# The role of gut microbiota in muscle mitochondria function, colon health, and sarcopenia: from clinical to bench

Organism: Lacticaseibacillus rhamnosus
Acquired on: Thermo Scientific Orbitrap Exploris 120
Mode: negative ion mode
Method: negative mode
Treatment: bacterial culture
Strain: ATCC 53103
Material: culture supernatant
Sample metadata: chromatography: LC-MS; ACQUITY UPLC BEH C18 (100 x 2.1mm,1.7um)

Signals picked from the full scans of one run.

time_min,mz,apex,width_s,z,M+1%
3.36,502.3,1.1e5,3,-,-
3.36,501.2,9.6e4,3,-,-
3.36,642.3,9.4e4,4,-,-
3.36,285.1,8.8e4,7,-,-
3.36,598.3,8.3e4,3,-,-
3.36,399.1,7.9e4,3,-,-
3.36,466.2,7.6e4,3,-,-
3.36,521.2,7.1e4,3,-,-
3.36,543.3,6.8e4,5,-,-
3.36,534.2,6.7e4,3,-,-
3.36,237.1,6.6e4,13,-,-
3.36,641.3,5.3e4,6,-,-
3.36,168.1,4.6e4,14,-,-
3.37,251.1,4.5e5,3,-,-
3.37,929.5,2.2e5,9,-,-
3.37,267.1,1.4e5,4,-,-
3.37,641.8,1.3e5,2,-,-
3.37,258.2,1.2e5,5,-,-
3.37,487.2,1.1e5,2,-,-
3.38,242.1,1.3e6,3,1,7
3.38,187.1,7.7e5,2,-,-
3.38,283.2,3.7e5,9,-,-
3.38,600.3,1.4e5,3,-,-
3.39,409.7,1.5e6,3,-,-
3.39,444.2,1.0e6,3,-,-
3.39,360.1,4.7e5,2,-,-
3.39,710.4,3.5e5,4,-,-
3.40,127.0,8.6e5,7,-,-
3.41,538.1,1.5e6,3,-,-
3.41,372.1,1.2e6,3,-,-
3.41,990.1,1.1e6,3,-,-
3.41,454.1,1.0e6,3,-,-
3.41,374.1,1.0e6,3,-,-
3.41,522.0,8.3e5,3,-,-
3.41,1038.0,6.1e5,4,-,-
3.41,210.0,5.7e5,5,-,-
3.41,671.1,5.5e5,3,-,-
3.44,1014.0,1.5e6,3,-,-
3.44,1043.1,1.2e6,3,-,-
3.44,263.0,1.0e6,8,-,-
3.44,780.0,9.5e5,3,-,-
3.44,862.0,9.1e5,5,-,-
3.44,373.0,8.8e5,5,-,-
3.44,456.0,8.5e5,3,-,-
3.44,1091.0,8.0e5,5,-,-
3.44,794.4,8.0e5,5,-,-
3.44,616.0,7.0e5,5,-,-
3.44,806.5,7.0e5,3,-,-
3.44,712.5,7.0e5,3,-,-
3.44,669.0,6.7e5,3,-,-
3.44,697.0,6.6e5,7,-,-
3.44,833.0,6.2e5,4,-,-
3.44,370.0,6.0e5,5,-,-
3.44,73.6,5.8e5,3,-,-
3.44,915.0,4.9e5,4,-,-
3.44,671.5,4.8e5,3,-,-
3.44,999.5,4.6e5,3,-,-
3.44,288.0,4.6e5,3,-,-
3.44,763.0,3.9e5,8,-,-
3.44,673.0,2.8e5,5,-,-
3.44,968.0,2.7e5,5,-,-
3.44,125.0,2.6e5,5,-,-
3.44,96.8,2.1e5,3,-,-
3.45,927.0,1.4e6,3,-,-
3.45,212.1,1.3e6,5,-,-
3.45,1009.0,1.2e6,3,-,-
3.45,774.1,1.2e6,5,1,26
3.45,698.0,1.2e6,4,-,-
3.45,79.4,1.0e6,3,-,-
3.45,376.1,7.1e5,5,-,-
3.45,751.0,6.8e5,5,-,-
3.45,845.0,6.7e5,5,-,-
3.45,198.1,6.1e5,6,-,-
3.45,792.0,6.0e5,5,-,-
3.45,856.1,5.5e5,5,-,-
3.45,1173.0,5.0e5,2,-,-
3.45,779.0,5.0e5,6,-,-
3.45,286.1,2.6e5,6,-,-
3.47,505.1,4.7e5,3,-,-
3.47,183.0,4.6e5,3,-,-
3.48,341.1,4.6e5,2,-,-
3.48,320.1,2.2e5,9,-,-
3.49,710.4,1.4e6,4,1,29
3.49,226.1,1.3e6,2,-,-
3.49,653.3,1.1e6,3,1,34
3.49,273.1,6.8e5,5,-,-
3.49,222.0,6.2e5,3,-,-
3.49,340.2,4.9e5,3,-,-
3.49,485.2,4.4e5,3,-,-
3.49,274.1,4.1e5,3,-,-
3.49,550.1,4.0e5,3,-,-
3.49,304.0,3.6e5,3,-,-
3.49,370.2,3.4e5,2,-,-
3.49,377.1,2.8e5,3,-,-
3.49,468.0,2.6e5,3,-,-
3.49,495.3,2.3e5,8,-,-
3.49,679.3,2.2e5,3,-,-
3.49,346.0,1.9e5,3,-,-
3.49,403.0,1.8e5,2,-,-
3.49,568.3,1.8e5,3,-,-
3.50,147.0,1.0e6,6,-,-
3.50,247.0,5.8e5,2,-,-
3.50,220.1,3.6e5,2,-,-
3.50,239.1,3.1e5,2,-,-
3.50,386.2,2.6e5,5,-,-
3.50,472.2,2.0e5,8,-,-
3.50,313.2,2.0e5,2,-,-
3.50,424.2,1.1e5,3,-,-
3.51,242.1,6.1e5,3,-,-
3.53,445.2,1.3e6,3,1,15
3.53,374.2,9.3e5,5,-,-
3.53,187.1,8.0e5,6,-,-
3.53,523.2,7.9e5,3,1,21
3.53,512.2,7.2e5,3,1,22
3.53,193.0,4.6e5,5,-,-
3.53,339.2,3.9e5,3,-,-
3.53,666.4,3.9e5,3,-,-
3.53,945.4,3.2e5,3,-,-
3.53,429.2,3.1e5,5,-,-
3.53,590.3,2.8e5,3,-,-
3.53,634.3,2.1e5,4,-,-
3.53,98.0,1.7e5,6,-,-
3.53,392.2,1.6e5,5,-,-
3.53,538.2,1.5e5,8,-,-
3.53,281.2,1.5e5,39,-,-
3.53,420.2,8.4e4,4,-,-
3.54,516.2,7.2e5,3,-,-
3.54,441.2,5.4e5,4,-,-
3.54,144.1,3.9e5,4,-,-
3.54,175.0,3.8e5,3,-,-
3.54,319.1,3.0e5,5,-,-
3.54,583.3,2.2e5,3,-,-
3.54,157.0,2.0e5,13,-,-
3.54,379.1,1.5e5,5,-,-
3.54,655.3,1.2e5,7,1,53
3.54,208.1,9.5e4,3,-,-
3.54,338.1,9.4e4,5,-,-
3.54,670.3,5.5e4,9,-,-
3.55,230.1,1.4e6,4,-,-
3.55,262.1,7.7e5,5,-,-
3.55,241.1,6.0e5,3,-,-
3.55,227.1,4.3e5,4,-,-
3.55,393.2,3.1e5,4,-,-
3.56,272.1,1.1e6,5,-,-
3.56,428.2,8.0e5,3,-,-
3.56,221.1,7.2e5,3,-,-
3.56,556.2,6.4e5,3,1,26
3.56,422.2,5.7e5,5,-,-
3.56,400.1,5.7e5,3,-,-
3.56,256.1,4.7e5,3,-,-
3.56,590.3,4.6e5,3,1,30
3.56,232.1,4.2e5,6,-,-
3.56,287.1,3.9e5,7,-,-
3.56,330.2,3.6e5,7,1,20
3.56,602.3,2.5e5,4,-,-
3.56,505.2,2.3e5,3,-,-
3.56,182.0,2.3e5,4,-,-
3.56,275.1,2.3e5,3,-,-
3.56,463.2,1.8e5,7,-,-
3.56,234.1,1.4e5,7,-,-
3.56,601.2,1.3e5,3,-,-
3.56,534.2,9.4e4,3,-,-
3.56,547.2,7.7e4,8,-,-
3.57,299.1,1.3e6,3,1,10
3.57,128.0,1.3e6,6,-,-
3.57,278.1,8.7e5,10,1,16
3.57,455.2,8.4e5,3,1,17
3.57,285.1,7.8e5,3,-,-
3.57,378.2,5.4e5,3,-,-
3.57,559.3,4.6e5,3,1,29
3.57,238.1,4.4e5,3,-,-
3.57,329.1,4.3e5,3,-,-
3.57,135.0,3.3e5,7,1,17
3.57,83.0,2.7e5,3,-,-
3.57,738.3,2.7e5,3,-,-
3.57,417.2,2.3e5,5,-,-
3.57,493.2,2.1e5,5,1,39
3.57,86.0,1.9e5,9,-,-
3.57,410.1,1.9e5,5,-,-
3.57,596.2,1.6e5,2,-,-
3.57,719.3,1.5e5,3,1,61
3.57,631.3,1.1e5,6,-,-
3.57,138.0,1.0e5,11,-,-
3.57,572.3,9.8e4,7,-,-
3.57,294.1,9.6e4,8,-,-
3.57,109.0,7.0e4,6,-,-
3.57,355.2,6.6e4,9,-,-
3.58,703.3,8.4e5,5,1,29
3.58,609.3,6.9e5,3,1,28
3.58,129.0,6.7e5,4,-,-
3.58,586.3,6.6e5,5,1,33
3.58,577.3,6.5e5,4,1,20
3.58,519.3,6.4e5,5,1,28
3.58,577.8,4.5e5,3,-,-
3.58,85.0,4.3e5,4,-,-
3.58,261.1,3.6e5,5,-,-
3.58,668.3,3.5e5,4,1,29
3.58,168.0,3.4e5,4,-,-
3.58,458.2,3.0e5,4,-,-
3.58,253.1,3.0e5,4,-,-
3.58,470.2,2.6e5,5,-,-
3.58,204.0,2.6e5,3,-,-
3.58,716.4,2.3e5,4,-,-
3.58,682.3,2.3e5,3,-,-
3.58,421.7,2.0e5,3,-,-
3.58,626.3,1.9e5,3,-,-
3.58,309.2,1.9e5,9,-,-
3.58,604.3,1.7e5,5,-,-
3.58,237.1,1.7e5,4,-,-
3.58,214.1,1.6e5,3,-,-
3.58,790.4,1.4e5,5,-,-
3.58,434.2,1.4e5,3,-,-
3.58,605.3,1.3e5,5,-,-
3.58,537.2,1.2e5,6,-,-
3.58,153.0,1.1e5,7,-,-
3.58,380.1,1.1e5,9,-,-
3.58,396.1,9.8e4,7,-,-
3.58,363.1,7.4e4,6,-,-
3.58,426.1,6.4e4,7,-,-
3.59,351.1,1.5e6,6,1,25
3.59,301.1,1.3e6,3,-,-
3.59,242.1,9.2e5,3,-,-
3.59,344.1,7.2e5,4,-,-
3.59,158.0,6.4e5,4,-,-
3.59,477.1,4.6e5,3,-,-
3.59,264.1,3.5e5,3,-,-
3.59,503.2,2.5e5,3,-,-
3.59,427.2,2.5e5,3,-,-
3.59,511.3,2.4e5,5,-,-
3.59,684.3,2.2e5,3,-,-
3.59,328.1,2.0e5,4,-,-
3.59,580.3,2.0e5,5,1,44
3.59,239.1,1.9e5,4,-,-
3.59,249.0,1.6e5,4,-,-
3.59,387.2,1.5e5,6,-,-
3.59,416.1,1.2e5,3,-,-
3.59,433.1,1.1e5,3,-,-
3.59,580.8,8.4e4,3,-,-
3.59,270.1,7.9e4,9,-,-
3.59,492.1,7.3e4,4,-,-
3.60,255.2,6.4e5,14,1,21
3.60,676.3,4.8e5,5,-,-
3.60,475.2,4.5e5,4,1,20
3.60,288.1,3.8e5,5,-,-
3.60,528.2,2.9e5,3,1,33
3.60,483.1,2.8e5,3,-,-
3.60,336.1,2.3e5,7,-,-
3.60,486.2,2.3e5,3,-,-
3.60,267.1,2.2e5,9,-,-
3.60,676.8,2.1e5,5,-,-
3.60,648.3,2.0e5,3,-,-
3.60,501.2,2.0e5,5,-,-
3.60,500.2,2.0e5,4,-,-
3.60,606.3,1.7e5,5,-,-
3.60,460.2,1.6e5,4,-,-
3.60,530.2,1.3e5,3,-,-
3.60,564.3,1.3e5,7,-,-
3.60,661.3,9.2e4,5,-,-
3.60,532.2,8.8e4,3,-,-
3.60,440.2,6.9e4,10,-,-
3.60,151.1,6.1e4,7,-,-
3.60,650.2,5.0e4,5,-,-
3.61,611.3,7.2e5,4,-,-
3.61,346.2,7.1e5,5,-,-
3.61,303.1,6.7e5,3,-,-
3.61,360.2,5.2e5,4,-,-
3.61,414.2,4.3e5,3,-,-
3.61,457.2,4.3e5,5,-,-
3.61,404.1,4.0e5,3,-,-
3.61,228.1,3.9e5,3,-,-
3.61,521.2,2.6e5,4,-,-
3.61,413.1,2.4e5,7,-,-
3.61,484.2,2.4e5,3,-,-
3.61,546.2,2.3e5,7,-,-
3.61,376.7,2.1e5,3,-,-
3.61,620.2,1.7e5,3,-,-
3.61,502.2,1.6e5,5,-,-
3.61,487.1,1.6e5,3,-,-
3.61,584.3,1.2e5,6,-,-
3.61,681.3,1.2e5,7,-,-
3.63,240.1,1.0e6,3,-,-
3.63,90.0,7.9e5,55,-,-
3.63,381.2,6.4e5,7,-,-
3.63,376.2,4.9e5,3,-,-
3.63,282.1,2.9e5,3,-,-
3.63,431.2,2.0e5,7,-,-
3.63,693.3,2.0e5,3,-,-
3.63,517.2,1.8e5,7,-,-
3.63,384.1,1.7e5,3,-,-
3.63,183.0,9.6e4,2,-,-
3.63,397.1,9.2e4,6,-,-
3.63,515.2,8.4e4,5,-,-
3.63,598.3,8.3e4,9,-,-
3.63,740.4,8.2e4,5,-,-
3.63,573.3,7.3e4,7,-,-
3.63,390.2,5.2e4,6,-,-
3.64,751.4,1.3e6,3,1,44
3.64,612.3,1.2e6,3,1,36
3.64,375.2,8.0e5,3,-,-
3.64,209.1,6.5e5,3,-,-
3.64,852.4,6.4e5,3,1,42
3.64,305.6,3.6e5,3,-,-
3.64,448.2,3.4e5,5,-,-
3.64,733.3,3.1e5,3,-,-
3.64,356.2,2.5e5,3,-,-
3.64,829.4,2.3e5,4,1,41
3.64,449.2,2.1e5,7,-,-
3.64,714.3,1.7e5,6,-,-
3.64,989.5,1.4e5,3,-,-
3.64,804.4,1.1e5,5,-,-
3.64,773.3,1.1e5,3,-,-
3.64,184.1,9.6e4,11,-,-
3.64,643.3,5.6e4,11,-,-
3.64,575.3,4.7e4,6,-,-
3.65,365.1,1.1e6,4,1,19
3.65,554.3,8.2e5,3,1,22
3.65,215.1,6.8e5,3,-,-
3.65,260.1,6.0e5,3,-,-
3.65,441.2,4.7e5,3,1,20
3.65,467.2,3.5e5,4,-,-
3.65,368.1,2.8e5,3,-,-
3.65,364.1,2.7e5,4,-,-
3.65,412.2,1.1e5,5,-,-
3.65,436.1,8.9e4,5,-,-
3.65,1046.5,8.3e4,3,-,-
3.65,570.2,8.2e4,5,-,-
3.65,688.3,5.3e4,5,-,-
3.66,125.0,1.5e6,3,1,6
3.66,302.1,1.4e6,3,-,-
3.66,305.1,7.5e5,3,1,25
3.66,361.1,6.0e5,4,1,14
3.66,393.1,5.6e5,2,-,-
3.66,173.0,4.7e5,5,-,-
3.66,143.0,4.6e5,5,-,-
3.66,382.1,4.0e5,3,-,-
3.66,283.1,3.9e5,3,-,-
3.66,323.1,2.8e5,3,1,33
3.66,289.1,2.6e5,3,-,-
3.66,284.1,2.4e5,3,-,-
3.66,140.0,2.2e5,3,-,-
3.66,591.3,2.0e5,6,-,-
3.66,325.1,1.9e5,3,-,-
3.66,674.3,1.8e5,3,-,-
3.66,447.2,1.6e5,5,-,-
3.66,91.0,1.6e5,51,-,-
3.66,446.2,1.4e5,3,-,-
3.66,671.3,1.2e5,3,-,-
3.66,433.2,1.2e5,4,-,-
3.66,647.3,1.2e5,5,-,-
3.66,297.2,1.1e5,25,-,-
3.66,462.2,9.1e4,3,-,-
3.66,525.3,8.0e4,3,-,-
3.66,321.1,7.3e4,5,-,-
3.66,816.4,7.3e4,5,-,-
3.66,349.1,6.1e4,6,-,-
3.66,689.3,6.0e4,6,-,-
3.66,82.0,5.4e4,9,-,-
3.67,316.1,1.2e6,3,-,-
3.67,337.1,1.1e6,4,-,-
3.67,225.1,1.1e6,3,-,-
3.67,231.1,1.0e6,3,-,-
3.67,113.0,9.8e5,3,-,-
3.67,308.1,8.9e5,3,-,-
3.67,87.0,8.6e5,7,-,-
3.67,548.1,7.7e5,3,1,21
3.67,373.2,7.5e5,4,-,-
3.67,258.1,7.0e5,3,-,-
3.67,186.0,6.7e5,3,-,-
3.67,217.1,6.6e5,7,-,-
3.67,710.3,5.1e5,4,1,40
3.67,403.2,4.6e5,3,-,-
3.67,285.1,3.4e5,3,-,-
3.67,408.2,3.2e5,4,1,15
3.67,610.2,3.1e5,2,-,-
3.67,296.1,3.1e5,3,-,-
3.67,667.3,2.9e5,3,-,-
3.67,389.2,2.7e5,3,-,-
3.67,377.2,2.7e5,4,-,-
3.67,603.3,2.5e5,4,-,-
3.67,266.1,2.2e5,3,-,-
3.67,677.3,2.2e5,3,1,28
3.67,505.3,2.1e5,5,-,-
3.67,488.2,2.1e5,3,-,-
3.67,72.0,2.0e5,3,-,-
3.67,592.3,1.9e5,3,-,-
3.67,265.1,1.9e5,3,-,-
3.67,558.3,1.7e5,3,-,-
3.67,276.1,1.7e5,4,-,-
3.67,444.2,1.6e5,9,-,-
3.67,250.1,1.6e5,3,-,-
3.67,248.0,1.6e5,10,-,-
3.67,592.8,1.6e5,3,-,-
3.67,545.3,1.5e5,3,-,-
3.67,762.4,1.5e5,3,-,-
3.67,452.2,1.4e5,5,-,-
3.67,492.2,1.3e5,5,-,-
3.67,479.2,1.2e5,3,-,-
3.67,504.2,9.1e4,7,-,-
3.67,459.2,6.8e4,5,-,-
3.67,465.2,5.4e4,4,-,-
